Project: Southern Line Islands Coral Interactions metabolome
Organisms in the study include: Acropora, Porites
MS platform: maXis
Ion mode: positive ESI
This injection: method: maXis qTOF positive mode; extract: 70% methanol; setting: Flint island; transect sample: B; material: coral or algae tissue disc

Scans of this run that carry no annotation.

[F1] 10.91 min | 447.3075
over 60%: m/z 445.356 / 387.216 / 387.282 / 445.238 / 445.269 / 389.305 / 387.321
25 to 60%: m/z 385.244 / 261.150 / 343.128 / 193.083 / 177.088 / 444.322 / 404.258

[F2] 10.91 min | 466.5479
over 60%: m/z 463.312 / 464.316 / 291.157 / 333.275 / 313.206 / 280.138
25 to 60%: m/z 212.238 / 243.288 / 431.792 / 109.098 / 343.187 / 401.211 / 351.212 / 177.091

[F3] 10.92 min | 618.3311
over 60%: m/z 521.223
25 to 60%: m/z 523.219 / 522.226 / 335.065
5 to 25%: m/z 524.228 / 315.058 / 615.522 / 615.457 / 444.335 / 577.294 / 333.066 / 333.162 / 333.244 / 278.193

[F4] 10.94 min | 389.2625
over 60%: m/z 387.230
25 to 60%: m/z 124.127 / 333.173 / 321.168 / 331.149 / 125.021 / 137.095 / 165.090 / 178.985 / 149.027 / 269.178 / 319.155 / 123.049 / 189.016

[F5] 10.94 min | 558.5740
over 60%: m/z 499.404 / 359.247 / 312.177 / 216.927 / 431.376 / 137.055 / 333.173 / 226.946 / 556.478 / 158.962 / 233.136 / 293.128 / 127.076 / 179.104

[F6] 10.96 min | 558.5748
over 60%: m/z 556.911 / 555.468 / 555.432 / 556.467 / 556.476
25 to 60%: m/z 501.402 / 481.266 / 217.044 / 513.356 / 105.070 / 349.263 / 303.158 / 238.104 / 357.146

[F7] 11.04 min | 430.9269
over 60%: m/z 158.963
5 to 25%: m/z 226.950 / 429.249 / 399.229 / 147.048 / 56.897 / 345.288 / 192.074 / 413.309 / 428.290 / 138.064 / 255.155 / 313.199 / 181.119

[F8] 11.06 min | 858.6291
over 60%: m/z 447.914 / 430.911 / 494.557 / 226.953 / 790.567
25 to 60%: m/z 589.440 / 158.964 / 856.647 / 369.199 / 361.269 / 282.097 / 855.749 / 422.239 / 431.267

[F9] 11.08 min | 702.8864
over 60%: m/z 226.952
5 to 25%: m/z 362.924 / 158.961 / 700.590 / 294.938 / 699.580 / 227.954 / 364.936 / 647.922 / 700.579 / 700.637 / 519.367 / 239.981 / 430.911

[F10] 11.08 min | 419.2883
over 60%: m/z 419.283 / 417.293
25 to 60%: m/z 417.195 / 417.256 / 198.998 / 253.095 / 193.089 / 289.161 / 303.158 / 361.237 / 273.216 / 255.158 / 279.097 / 293.148

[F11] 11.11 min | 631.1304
over 60%: m/z 226.951
25 to 60%: m/z 629.549
5 to 25%: m/z 629.458 / 629.341 / 158.965 / 362.926 / 417.370 / 629.380 / 227.954 / 336.186 / 350.243 / 96.927 / 611.522 / 181.918

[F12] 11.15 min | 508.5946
over 60%: m/z 506.570 / 505.333 / 506.340
25 to 60%: m/z 256.260 / 282.311 / 489.951 / 476.003 / 243.282 / 165.090 / 505.525 / 480.835 / 333.196 / 360.237 / 457.288

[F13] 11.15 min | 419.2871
over 60%: m/z 417.264
25 to 60%: m/z 219.058 / 235.141 / 251.102 / 293.126 / 165.143 / 182.085 / 251.124 / 417.306 / 361.232 / 372.239 / 321.226 / 331.179 / 417.355

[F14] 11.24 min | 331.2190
over 60%: m/z 328.672 / 125.022 / 91.056 / 247.130 / 172.003 / 329.199 / 177.120 / 242.156 / 283.151 / 245.073 / 272.233 / 257.129 / 301.372
25 to 60%: m/z 212.102

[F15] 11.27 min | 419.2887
over 60%: m/z 417.431 / 417.247 / 417.297 / 279.156
25 to 60%: m/z 177.099 / 153.057 / 372.364 / 267.119 / 373.173 / 349.197 / 304.188 / 361.287 / 144.080 / 291.157

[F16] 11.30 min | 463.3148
over 60%: m/z 461.285 / 461.350 / 291.231
25 to 60%: m/z 193.085 / 401.297 / 460.426 / 211.110 / 289.134 / 165.087 / 405.205 / 167.072 / 326.171 / 194.090 / 305.190

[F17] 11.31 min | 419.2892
over 60%: m/z 417.306 / 417.249
25 to 60%: m/z 216.924 / 417.429 / 416.431 / 359.242 / 235.133 / 251.143 / 417.377 / 275.168 / 329.179 / 215.026 / 416.205 / 142.061

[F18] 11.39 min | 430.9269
over 60%: m/z 226.950 / 158.966
25 to 60%: m/z 429.283
5 to 25%: m/z 429.193 / 294.942 / 125.027 / 315.162 / 428.244 / 315.215 / 361.273 / 383.173 / 164.081 / 371.252 / 285.118

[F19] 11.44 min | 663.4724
over 60%: m/z 552.334 / 551.334 / 226.951
25 to 60%: m/z 661.352 / 495.272 / 496.273 / 553.338 / 158.960 / 661.465 / 473.323 / 264.938 / 268.937 / 287.195 / 525.300

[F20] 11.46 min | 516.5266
over 60%: m/z 451.260
25 to 60%: m/z 193.082 / 226.954 / 419.205 / 514.355 / 514.805 / 459.400 / 472.508 / 245.078 / 447.407 / 266.247 / 389.320 / 484.279 / 513.690

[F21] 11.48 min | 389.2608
over 60%: m/z 387.214 / 219.098 / 213.847 / 257.144 / 192.910 / 95.082 / 223.093 / 149.098 / 295.181 / 287.146 / 178.984 / 103.959 / 387.276 / 221.111

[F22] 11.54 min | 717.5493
over 60%: m/z 226.951 / 242.924 / 362.931
25 to 60%: m/z 657.523 / 714.598 / 177.126 / 715.622 / 311.939 / 433.233 / 375.253 / 675.563 / 181.087 / 319.199 / 616.542

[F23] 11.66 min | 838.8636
over 60%: m/z 430.914 / 362.925
25 to 60%: m/z 175.119 / 566.900
5 to 25%: m/z 226.950 / 161.119 / 498.897 / 376.366 / 305.165 / 433.034 / 583.866 / 275.138 / 432.964 / 309.061

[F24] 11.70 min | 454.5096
over 60%: m/z 226.251
25 to 60%: m/z 436.488 / 452.253
5 to 25%: m/z 282.316 / 255.289 / 281.135 / 254.288 / 121.102 / 451.262 / 224.135 / 123.042 / 171.953 / 223.138 / 230.244

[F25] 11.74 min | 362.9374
over 60%: m/z 158.965 / 361.231
25 to 60%: m/z 361.270
5 to 25%: m/z 226.958 / 90.976 / 361.115 / 219.149 / 360.237 / 294.018 / 232.110 / 305.179 / 361.323 / 235.091 / 283.902

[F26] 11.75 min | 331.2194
over 60%: m/z 218.127 / 273.137 / 287.218 / 119.014 / 138.104 / 130.159 / 315.211 / 120.063 / 225.111 / 159.102 / 329.128 / 149.136
25 to 60%: m/z 273.111 / 313.161

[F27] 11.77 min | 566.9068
over 60%: m/z 226.952
5 to 25%: m/z 158.963 / 563.378 / 227.958 / 282.316 / 285.292 / 564.616 / 564.392 / 565.374 / 209.084 / 565.336 / 254.285 / 178.947 / 510.564

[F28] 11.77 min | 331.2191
over 60%: m/z 179.126 / 240.271 / 157.097 / 288.197 / 181.132 / 203.124 / 329.191 / 283.154 / 149.063
25 to 60%: m/z 265.128 / 154.115 / 109.053 / 261.141 / 273.153

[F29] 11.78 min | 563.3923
over 60%: m/z 226.951
25 to 60%: m/z 158.964
5 to 25%: m/z 561.363 / 561.528 / 284.294 / 560.508 / 561.441 / 501.371 / 286.300 / 525.371 / 123.043 / 476.283 / 561.863 / 228.230

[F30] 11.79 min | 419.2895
over 60%: m/z 417.248 / 173.052
25 to 60%: m/z 209.119 / 119.084 / 132.985 / 417.266 / 146.980 / 263.168 / 305.207 / 361.268 / 417.294 / 275.095 / 292.157 / 307.154

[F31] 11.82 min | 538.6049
over 60%: m/z 536.568 / 282.316
25 to 60%: m/z 492.551 / 254.287 / 496.261 / 536.465 / 493.549 / 341.295 / 344.257 / 479.312 / 265.186 / 535.322
5 to 25%: m/z 132.988 / 253.137

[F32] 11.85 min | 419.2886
over 60%: m/z 361.267 / 417.219 / 417.336 / 285.846 / 417.254 / 403.187 / 123.082 / 281.172
25 to 60%: m/z 359.254 / 273.141 / 193.087 / 417.189 / 218.086 / 243.170

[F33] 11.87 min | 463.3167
over 60%: m/z 461.258 / 389.244 / 461.297 / 189.087 / 427.745
25 to 60%: m/z 293.103 / 349.171 / 461.350 / 403.227 / 444.352 / 236.127 / 460.348 / 265.143 / 396.319

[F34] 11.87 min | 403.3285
over 60%: m/z 313.204 / 401.284 / 289.140 / 317.215 / 401.351 / 134.032 / 345.188 / 344.213 / 255.158 / 274.217 / 401.233 / 185.988 / 361.166 / 375.293

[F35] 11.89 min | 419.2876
over 60%: m/z 417.251
25 to 60%: m/z 293.138 / 138.101 / 151.149 / 123.042 / 333.167 / 95.045 / 149.130 / 370.146 / 321.149 / 277.166 / 291.235 / 343.201 / 167.029

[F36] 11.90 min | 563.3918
over 60%: m/z 226.951
25 to 60%: m/z 158.964 / 561.322 / 561.357
5 to 25%: m/z 561.420 / 528.828 / 511.561 / 561.287 / 268.296 / 231.025 / 515.448 / 232.146 / 435.305 / 503.309

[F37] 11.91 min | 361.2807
over 60%: m/z 359.249
25 to 60%: m/z 303.115 / 158.964 / 132.082 / 181.128 / 227.033 / 255.155 / 249.098 / 305.173 / 205.076 / 233.034 / 345.271 / 294.186 / 104.968

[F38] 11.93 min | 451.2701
over 60%: m/z 436.487 / 226.252
25 to 60%: m/z 254.285
5 to 25%: m/z 449.288 / 125.022 / 448.296 / 214.256 / 349.231 / 178.985 / 109.103 / 201.047 / 296.329 / 230.247 / 222.123

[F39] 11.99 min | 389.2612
over 60%: m/z 387.208 / 387.250 / 139.075 / 231.106 / 247.245 / 237.105
25 to 60%: m/z 123.079 / 195.060 / 184.832 / 341.205 / 333.187 / 343.282 / 259.139 / 289.203

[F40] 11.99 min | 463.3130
over 60%: m/z 461.321 / 461.289
25 to 60%: m/z 337.166 / 403.294 / 461.302 / 345.199 / 171.058 / 366.183 / 251.132 / 319.187 / 376.260 / 194.091 / 295.154 / 419.310

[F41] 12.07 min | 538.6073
over 60%: m/z 536.576 / 282.313
25 to 60%: m/z 492.537 / 254.287 / 200.957 / 521.607 / 209.082 / 266.162 / 482.529 / 359.198 / 283.316 / 404.299 / 240.258 / 109.111

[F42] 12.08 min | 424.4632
over 60%: m/z 172.170
5 to 25%: m/z 173.174 / 200.202 / 168.183 / 153.841 / 186.186 / 193.081 / 355.181 / 154.158 / 422.249 / 201.096 / 321.175 / 309.114 / 221.169

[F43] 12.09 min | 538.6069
over 60%: m/z 282.316 / 254.286 / 493.554 / 536.569 / 492.554 / 284.293
25 to 60%: m/z 520.583 / 200.953 / 284.320 / 536.318 / 535.599 / 309.170 / 255.289 / 127.000

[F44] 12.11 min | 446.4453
over 60%: m/z 188.984 / 359.282 / 387.214 / 377.265 / 80.889 / 341.023 / 106.949 / 235.143
25 to 60%: m/z 311.132 / 333.210 / 177.015 / 275.134 / 208.096 / 301.180

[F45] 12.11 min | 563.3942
over 60%: m/z 226.951
25 to 60%: m/z 362.924 / 294.939
5 to 25%: m/z 158.963 / 561.361 / 561.323 / 560.519 / 561.414 / 284.297 / 561.461 / 269.253 / 560.299 / 391.209 / 494.228

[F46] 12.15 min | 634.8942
over 60%: m/z 226.952
25 to 60%: m/z 158.964
5 to 25%: m/z 362.926 / 389.185 / 164.921 / 283.259 / 151.087 / 392.324 / 461.280 / 117.093 / 295.056 / 293.141 / 382.231 / 483.351

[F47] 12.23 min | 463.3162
over 60%: m/z 461.259 / 461.323 / 389.247
25 to 60%: m/z 239.148 / 261.063 / 387.253 / 373.270 / 363.206 / 400.365 / 401.277 / 429.333 / 460.325 / 293.140 / 329.184

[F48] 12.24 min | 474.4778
over 60%: m/z 116.053 / 172.116 / 414.344 / 135.003 / 418.332 / 471.340
25 to 60%: m/z 173.127 / 200.960 / 342.224 / 125.022 / 389.319 / 204.991 / 270.030 / 331.275

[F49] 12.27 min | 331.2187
over 60%: m/z 108.080 / 276.171 / 186.099 / 160.130 / 215.123 / 103.983 / 274.180
25 to 60%: m/z 313.139 / 245.073 / 273.159 / 245.094 / 188.144
5 to 25%: m/z 109.100

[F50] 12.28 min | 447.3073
over 60%: m/z 445.319 / 445.286 / 445.249
25 to 60%: m/z 445.366 / 335.182 / 215.928 / 124.085 / 164.154 / 219.133 / 264.169 / 275.127 / 181.086 / 175.049 / 372.248

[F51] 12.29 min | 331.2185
over 60%: m/z 205.123 / 92.060 / 123.118 / 125.098 / 263.097 / 132.078 / 235.122 / 149.135 / 241.154 / 329.185 / 192.068 / 169.079
25 to 60%: m/z 109.101 / 329.218

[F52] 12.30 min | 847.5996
over 60%: m/z 226.952 / 845.615
25 to 60%: m/z 431.933 / 362.923 / 784.568 / 522.606 / 294.956 / 844.682 / 267.089 / 212.143 / 445.153 / 536.980 / 524.919 / 570.853

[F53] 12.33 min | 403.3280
over 60%: m/z 283.259 / 331.215 / 349.155 / 347.251 / 223.096
25 to 60%: m/z 135.003 / 255.157 / 288.149 / 235.139 / 268.117 / 313.213 / 197.093 / 263.122 / 345.204

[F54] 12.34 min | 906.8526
over 60%: m/z 430.911 / 498.899 / 522.601 / 566.884 / 362.923
25 to 60%: m/z 226.950 / 429.081 / 380.158 / 523.595 / 294.938 / 431.912 / 323.112 / 874.611
5 to 25%: m/z 208.924

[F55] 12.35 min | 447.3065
over 60%: m/z 445.320 / 445.286 / 445.364 / 429.299 / 158.969
25 to 60%: m/z 178.986 / 308.163 / 291.155 / 385.230 / 168.070 / 159.968 / 234.120 / 151.115 / 359.288

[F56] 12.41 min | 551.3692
over 60%: m/z 492.552 / 282.317
25 to 60%: m/z 549.363 / 254.287 / 139.084 / 310.323 / 197.119 / 256.263 / 549.289 / 237.153 / 111.011 / 274.317 / 452.479 / 464.505

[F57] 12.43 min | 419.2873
over 60%: m/z 417.295 / 207.130
25 to 60%: m/z 417.375 / 417.337 / 279.158 / 399.219 / 417.251 / 361.205 / 364.147 / 355.205 / 360.381 / 116.067 / 165.095 / 221.080

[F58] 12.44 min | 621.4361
over 60%: m/z 621.427 / 619.389 / 226.952
25 to 60%: m/z 619.350 / 292.243 / 194.118 / 175.127 / 352.900 / 347.312 / 459.317 / 619.379 / 295.166 / 219.099 / 604.403

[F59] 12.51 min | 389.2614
over 60%: m/z 387.247 / 288.717 / 373.224 / 161.106 / 261.133
25 to 60%: m/z 193.112 / 330.182 / 262.135 / 313.202 / 120.078 / 387.315 / 221.106 / 303.196 / 215.039

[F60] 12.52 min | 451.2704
over 60%: m/z 449.268
25 to 60%: m/z 254.287 / 123.080 / 125.026 / 339.142 / 211.083 / 431.316 / 191.087 / 233.108 / 407.293 / 205.082 / 215.112 / 336.220 / 153.049
